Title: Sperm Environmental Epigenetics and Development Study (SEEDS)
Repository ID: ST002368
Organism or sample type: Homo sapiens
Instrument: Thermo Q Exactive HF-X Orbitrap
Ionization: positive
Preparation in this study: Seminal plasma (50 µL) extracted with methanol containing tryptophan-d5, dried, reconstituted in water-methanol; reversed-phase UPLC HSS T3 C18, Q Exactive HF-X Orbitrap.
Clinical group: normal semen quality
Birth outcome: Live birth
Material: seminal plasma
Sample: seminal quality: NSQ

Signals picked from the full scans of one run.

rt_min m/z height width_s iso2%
11.16 289.1796 1.9e7 5 -
11.16 237.1460 6.4e6 6 -
11.16 486.2711 6.1e6 6 -
11.16 261.1847 2.8e6 5 -
11.19 118.1227 2.6e7 17 -
11.19 303.1565 5.0e6 9 -
11.19 245.0783 4.1e6 9 -
11.19 263.1641 1.9e6 6 -
11.19 245.9852 1.4e6 130 -
11.21 173.0288 1.5e7 57 -
11.21 471.2603 2.0e6 12 -
11.21 75.0441 1.2e6 176 -
11.24 327.1564 1.0e6 12 -
11.26 359.2214 2.1e7 6 -
11.26 245.1899 1.1e7 9 -
11.26 305.2109 8.0e6 4 -
11.26 341.2109 7.9e6 6 -
11.26 377.2299 6.6e6 4 -
11.26 263.2004 5.7e6 6 -
11.26 301.2160 4.0e6 6 -
11.26 411.1689 3.5e6 4 -
11.26 428.2434 3.2e6 8 -
11.26 135.0805 2.7e6 7 -
11.26 395.1520 2.4e6 7 -
11.26 415.1790 1.8e6 9 -
11.26 209.1535 1.7e6 6 -
11.26 337.2372 1.6e6 4 -
11.26 311.2125 1.0e6 10 -
11.29 422.2899 9.2e6 7 -
11.29 213.1461 4.9e6 7 -
11.29 165.0909 1.8e6 6 -
11.29 319.2266 1.8e6 9 -
11.29 149.0962 1.4e6 7 -
11.29 221.1899 1.4e6 6 -
11.29 193.1224 1.4e6 10 -
11.29 394.2586 1.3e6 8 -
11.29 121.1012 1.2e6 11 -
11.31 231.1743 2.4e7 6 -
11.31 159.1169 9.5e6 6 -
11.31 177.1274 8.4e6 8 -
11.31 203.1794 3.6e6 6 -
11.31 420.2742 3.6e6 9 -
11.31 163.1481 2.1e6 5 -
11.31 229.1950 1.9e6 8 -
11.31 93.0699 1.8e6 11 -
11.31 94.0414 1.7e6 11 -
11.31 107.0856 1.4e6 11 -
11.31 265.2160 1.2e6 5 -
11.31 167.1067 1.2e6 10 -
11.31 151.1118 1.1e6 6 -
11.31 187.1118 1.0e6 13 -
11.31 205.1223 1.0e6 8 -
11.33 323.2004 1.4e6 7 -
11.33 393.2246 1.2e6 5 -
11.36 245.0784 1.6e7 5 -
11.36 239.1616 9.9e6 7 -
11.36 177.0546 2.8e6 4 -
11.36 163.0390 2.1e6 5 -
11.36 223.0965 2.1e6 4 -
11.36 181.0495 1.7e6 5 -
11.36 217.1798 1.3e6 5 -
11.38 247.1692 2.3e7 5 -
11.38 213.1637 1.9e7 5 -
11.38 397.1896 1.8e7 8 -
11.38 129.0699 1.7e7 5 -
11.38 373.1983 1.6e7 14 -
11.38 131.0856 1.4e7 5 -
11.38 305.2109 1.2e7 7 -
11.38 255.1742 1.2e7 8 -
11.38 323.2214 1.1e7 5 -
11.38 227.1793 1.1e7 8 -
11.38 245.1899 8.2e6 7 -
11.38 91.0543 7.2e6 11 -
11.38 371.1812 7.1e6 5 -
11.38 143.0856 7.1e6 5 -
11.38 189.0910 7.0e6 8 -
11.38 105.0699 6.5e6 5 -
11.38 516.2957 6.3e6 5 -
11.38 237.1848 6.1e6 7 -
11.38 117.0699 6.1e6 5 -
11.38 145.1012 5.9e6 5 -
11.38 385.2007 5.7e6 4 -
11.38 157.1013 5.6e6 5 -
11.38 175.1118 5.5e6 5 -
11.38 128.0621 5.0e6 5 -
11.38 229.1587 4.4e6 7 -
11.38 133.1013 4.3e6 10 -
11.38 201.1638 4.2e6 8 -
11.38 498.2850 4.2e6 5 -
11.38 411.1689 3.9e6 7 -
11.38 87.2979 3.5e6 7 -
11.38 119.0856 3.4e6 11 -
11.38 187.1481 3.1e6 5 -
11.38 161.0961 3.1e6 5 -
11.38 263.2004 2.8e6 5 -
11.38 171.1168 2.7e6 4 -
11.38 203.1066 2.5e6 8 -
11.38 331.1881 2.5e6 5 -
11.38 219.1743 2.5e6 8 -
11.38 147.0805 2.5e6 5 -
11.38 191.1066 2.4e6 7 -
11.38 115.0543 2.4e6 4 -
11.38 177.0910 2.3e6 5 -
11.38 147.1169 1.8e6 14 -
11.38 289.1797 1.8e6 7 -
11.38 235.1692 1.7e6 5 -
11.38 173.1325 1.6e6 8 -
11.38 133.0649 1.5e6 5 -
11.38 163.0754 1.4e6 5 -
11.38 189.1638 1.3e6 5 -
11.38 141.0699 1.3e6 8 -
11.38 109.0649 1.2e6 11 -
11.38 367.1898 1.2e6 14 -
11.38 159.0805 1.0e6 7 -
11.38 185.1326 1.0e6 8 -
11.42 488.2867 3.6e6 4 -
11.42 329.1720 1.6e6 9 -
11.48 403.2114 1.5e7 6 -
11.48 443.2039 8.2e6 5 -
11.48 327.1565 4.9e6 6 -
11.48 305.1746 1.6e6 8 -
11.48 459.1690 1.5e6 6 -
11.50 118.1226 2.7e7 24 -
11.50 255.1565 7.5e6 6 -
11.50 134.9965 7.1e6 17 -
11.50 223.1304 4.4e6 6 -
11.50 215.1642 3.0e6 6 -
11.53 456.2740 4.2e6 6 -
11.56 446.2901 1.4e6 16 -
11.58 401.2298 1.4e7 5 -
11.58 315.1953 1.0e7 11 -
11.58 361.2371 7.2e6 6 -
11.58 297.1848 6.8e6 6 -
11.58 343.2266 3.0e6 5 -
11.58 393.2245 1.9e6 8 -
11.58 307.1903 1.3e6 6 -
11.58 279.1742 1.2e6 5 -
11.61 180.1359 2.4e7 6 -
11.61 405.2271 5.3e6 5 -
11.61 329.1721 4.2e6 5 -
11.61 445.2197 3.3e6 9 -
11.61 387.2154 2.0e6 8 -
11.63 351.2164 6.8e6 6 -
11.63 349.1983 1.5e6 8 -
11.63 193.1200 1.2e6 6 -
11.66 333.2058 1.0e7 11 -
11.66 389.1634 2.4e6 14 -
11.66 105.0700 1.1e6 6 -
11.71 361.2372 3.5e6 6 -
11.71 343.2266 2.9e6 6 -
11.71 325.2161 1.1e6 6 -
11.73 196.0029 2.3e7 74 -
11.73 266.1725 2.1e7 5 -
11.73 168.9803 1.4e7 101 -
11.73 182.0236 1.3e7 101 -
11.73 226.1801 1.2e7 5 -
11.73 155.0295 4.6e6 107 -
11.73 154.9557 3.0e6 92 -
11.73 193.0384 1.9e6 92 -
11.73 80.9479 1.1e6 51 -
11.76 179.1067 3.6e6 5 -
11.76 241.1410 1.7e6 5 -
11.76 395.2404 1.6e6 6 -
11.76 404.2431 1.0e6 8 -
11.81 267.1565 3.3e6 6 -
11.81 480.2746 2.8e6 11 -
11.81 235.1303 2.5e6 6 -
11.81 423.2053 1.7e6 6 -
11.81 227.1641 1.4e6 6 -
11.84 299.2004 1.2e7 8 -
11.84 377.2296 1.0e7 8 -
11.84 301.2160 7.7e6 8 -
11.84 319.2266 4.5e6 6 -
11.84 275.2005 3.6e6 6 -
11.84 351.2151 3.2e6 5 -
11.84 337.2371 2.1e6 6 -
11.84 331.2265 1.4e6 8 -
11.86 393.2245 2.5e6 8 -
11.86 211.1304 1.9e6 8 -
11.86 424.2151 1.5e6 4 -
11.89 379.2453 1.5e7 4 -
11.89 303.2316 1.1e7 4 -
11.89 243.1954 8.1e6 6 -
11.89 321.2422 7.7e6 6 -
11.89 466.3163 6.5e6 4 -
11.89 95.0856 6.4e6 6 -
11.89 193.1587 5.5e6 6 -
11.89 175.1482 5.0e6 6 -
11.89 109.1013 5.0e6 6 -
11.89 312.1480 4.2e6 6 -
11.89 211.1692 4.1e6 6 -
11.89 307.1902 3.9e6 4 -
11.89 268.1881 2.9e6 6 -
11.89 81.0699 1.8e6 9 -
11.89 165.1638 1.4e6 6 -
11.89 123.1169 1.2e6 9 -
11.91 331.1878 2.8e6 6 -
11.94 353.2320 1.7e6 7 -
11.94 237.1459 1.7e6 16 -
11.98 329.1720 2.4e7 6 -
11.98 373.1983 2.1e7 6 -
11.98 289.1796 1.2e7 6 -
11.98 315.1953 8.6e6 6 -
11.98 271.1691 7.0e6 6 -
11.98 472.3034 4.3e6 4 -
11.98 297.1847 2.8e6 6 -
11.98 243.1743 1.7e6 4 -
12.01 355.1877 2.8e7 6 -
12.01 299.2004 2.4e7 6 -
12.01 333.2058 1.4e7 7 -
12.01 391.1789 6.7e6 6 -
12.01 303.2316 3.8e6 7 -
12.01 245.1899 3.2e6 6 -
12.01 289.2160 3.0e6 6 -
12.01 271.2054 2.9e6 6 -
12.01 470.2878 2.9e6 6 -
12.01 397.1961 2.7e6 6 -
12.01 257.1898 2.7e6 6 -
12.01 201.1274 1.8e6 7 -
12.01 409.1519 1.8e6 6 -
12.01 227.1793 1.6e6 7 -
12.01 145.1013 1.3e6 6 -
12.03 134.1176 1.7e7 57 -
12.03 468.3321 5.0e6 4 -
12.03 379.2453 4.7e6 4 -
12.03 363.2141 2.6e6 6 -
12.03 247.1303 1.3e6 6 -
12.06 163.9767 2.2e7 10 -
12.06 163.9875 1.0e7 107 -
12.06 263.2005 3.3e6 9 -
12.06 170.9779 2.2e6 106 -
12.06 160.9901 1.9e6 107 -
12.06 239.1794 1.4e6 4 -
12.08 183.0805 8.2e6 4 -
12.08 153.0054 3.7e6 92 -
12.08 309.2059 3.6e6 6 -
12.08 167.0227 2.8e6 107 -
12.08 395.2403 1.7e6 7 -
12.08 156.9562 1.2e6 46 -
12.13 273.2211 5.2e6 4 -
12.13 422.1745 3.7e6 4 -
12.13 283.2055 3.2e6 4 -
12.13 399.2117 2.5e6 4 -
12.13 411.1660 2.0e6 8 -
12.13 403.2453 1.6e6 9 -
12.13 353.1722 1.2e6 13 -
12.16 506.2879 1.8e6 6 -
12.18 239.1252 1.3e6 5 -
12.19 271.2054 2.7e7 5 -
12.19 289.2160 2.6e7 5 -
12.19 265.2160 2.5e7 5 -
12.19 189.0910 2.4e7 5 -
12.19 289.1796 2.3e7 5 -
12.19 245.1899 2.0e7 5 -
12.19 331.2264 1.9e7 3 -
12.19 215.1430 1.8e7 3 -
12.19 257.1898 1.5e7 5 -
12.19 273.1847 1.5e7 9 -
12.19 201.1273 1.5e7 5 -
12.19 263.2004 1.5e7 5 -
12.19 391.1790 1.5e7 6 -
12.19 291.1953 1.4e7 9 -
12.19 423.2051 1.4e7 6 -
12.19 370.2585 1.3e7 3 -
12.19 91.0543 1.1e7 5 -
12.19 131.0856 1.1e7 5 -
12.19 247.2055 1.0e7 6 -
12.19 207.1015 9.2e6 5 -
12.19 227.1793 8.9e6 6 -
12.19 229.1950 8.7e6 6 -
12.19 397.1959 8.7e6 5 -
12.19 275.2004 8.0e6 5 -
12.19 145.1012 7.8e6 5 -
12.19 129.0699 7.5e6 5 -
12.19 255.1741 7.0e6 6 -
12.19 105.0699 6.9e6 5 -
12.19 117.0699 6.4e6 5 -
12.19 173.0961 6.3e6 5 -
12.19 161.0961 5.7e6 5 -
12.19 233.1535 5.7e6 6 -
12.19 203.1066 5.4e6 6 -
12.19 187.1117 5.3e6 5 -
12.19 151.1118 5.3e6 5 -
12.19 147.0805 5.2e6 5 -
12.19 143.0856 4.9e6 6 -
12.19 187.1481 4.8e6 6 -
12.19 185.0961 4.8e6 3 -
12.19 155.0855 4.6e6 6 -
12.19 128.0621 4.6e6 5 -
12.19 133.0648 4.5e6 5 -
12.19 119.0856 4.4e6 5 -
12.19 159.0805 4.3e6 3 -
12.19 203.1430 4.2e6 5 -
12.19 157.1012 4.1e6 6 -
12.19 171.1168 3.9e6 6 -
12.19 173.1325 3.9e6 5 -
12.19 115.0543 3.9e6 5 -
12.19 159.1169 3.8e6 5 -
12.19 161.1325 3.7e6 5 -
12.19 94.0414 3.2e6 5 -
12.19 133.1012 3.2e6 5 -
12.19 107.0492 3.1e6 5 -
12.19 437.1846 3.0e6 8 -
12.19 121.1012 3.0e6 5 -
12.19 217.1223 2.9e6 6 -
12.19 225.1120 2.8e6 5 -
12.19 199.1118 2.8e6 3 -
12.19 167.1066 2.8e6 5 -
12.19 135.0805 2.7e6 6 -
12.19 219.1380 2.6e6 6 -
12.19 175.1117 2.5e6 5 -
12.19 205.1223 2.4e6 5 -
12.19 121.0648 2.4e6 5 -
12.19 191.1066 2.3e6 6 -
12.19 109.0649 2.3e6 5 -
12.19 147.1169 2.2e6 5 -
12.19 140.0683 2.1e6 6 -
12.19 93.0699 2.1e6 5 -
12.19 107.0856 2.1e6 5 -
12.19 185.1325 1.9e6 5 -
12.19 223.1682 1.9e6 8 -
12.19 191.1430 1.8e6 6 -
12.19 235.1693 1.7e6 6 -
12.19 163.1118 1.7e6 8 -
12.19 135.1169 1.6e6 5 -
12.19 123.0805 1.6e6 6 -
12.19 175.1482 1.2e6 5 -
12.19 177.1274 1.2e6 6 -
12.19 95.0491 1.2e6 5 -
12.19 305.2110 1.1e6 13 -
12.21 193.1206 1.0e6 9 -
12.23 427.2666 2.6e6 12 -
12.23 209.1536 2.3e6 8 -
12.26 482.2902 2.3e7 6 -
12.26 235.1314 1.5e6 11 -
12.28 255.1565 1.0e7 5 -
12.28 134.9965 6.5e6 9 -
12.28 153.0054 4.1e6 11 -
12.28 136.9897 3.4e6 11 -
12.28 121.0173 1.9e6 10 -
12.28 171.1380 1.2e6 6 -
12.28 80.9479 1.1e6 8 -
12.31 291.1952 1.8e7 5 -
12.31 168.9803 1.5e7 11 -
12.31 273.1847 1.3e7 5 -
12.31 391.2088 1.3e7 5 -
12.31 351.2160 3.1e6 8 -
12.31 116.9840 1.4e6 45 -
12.31 245.9852 1.2e6 9 -
12.33 263.0561 2.2e6 29 -
12.36 445.2196 7.3e6 5 -
12.36 405.2270 6.3e6 5 -
12.36 387.2161 6.0e6 5 -
12.36 369.2059 1.4e6 6 -
12.38 348.9899 2.8e7 5 -
12.38 350.9869 2.8e7 5 -
12.38 393.2245 1.9e7 4 -
12.38 335.2214 1.4e7 6 -
12.38 327.0079 1.4e7 6 87
12.38 98.9842 1.3e7 6 -
12.38 357.2034 1.1e7 5 -
12.38 352.9839 8.8e6 5 -
12.38 353.2321 5.6e6 5 -
12.38 331.0019 4.3e6 6 -
12.38 131.0105 2.2e6 6 -
12.38 252.9970 1.5e6 5 -
12.38 317.1359 1.4e6 5 -
12.40 275.2004 2.8e7 5 -
12.40 315.1953 2.0e7 6 -
12.40 372.2743 2.0e7 3 -
12.40 333.2059 1.7e7 6 -
12.40 393.1946 1.6e7 5 -
12.40 289.2160 1.6e7 5 -
12.40 203.1430 1.4e7 3 -
12.40 425.2208 1.3e7 5 -
12.40 91.0543 1.2e7 5 -
12.40 257.1898 1.1e7 5 -
12.40 399.2116 1.1e7 5 -
12.40 163.1117 9.1e6 3 -
12.40 191.1066 8.4e6 5 -
12.40 131.0856 7.4e6 5 -
12.40 105.0699 7.1e6 5 -
12.40 297.1847 6.5e6 11 -
12.40 117.0699 5.8e6 5 -
12.40 129.0699 5.6e6 5 -
12.40 263.2004 5.6e6 6 -
12.40 145.1012 5.5e6 6 -
12.40 247.2056 5.1e6 5 -
12.40 177.1274 5.0e6 3 -
12.40 189.1274 4.8e6 3 -
12.40 173.1325 4.6e6 3 -
12.40 147.1169 4.6e6 6 -
12.40 293.2109 4.5e6 5 -
12.40 185.1325 4.4e6 3 -
12.40 171.1168 4.2e6 6 -
12.40 94.0414 4.2e6 5 -
12.40 159.1169 4.2e6 5 -
12.40 217.1223 3.9e6 5 -
12.40 193.1223 3.7e6 5 -
12.40 354.2639 3.7e6 8 -
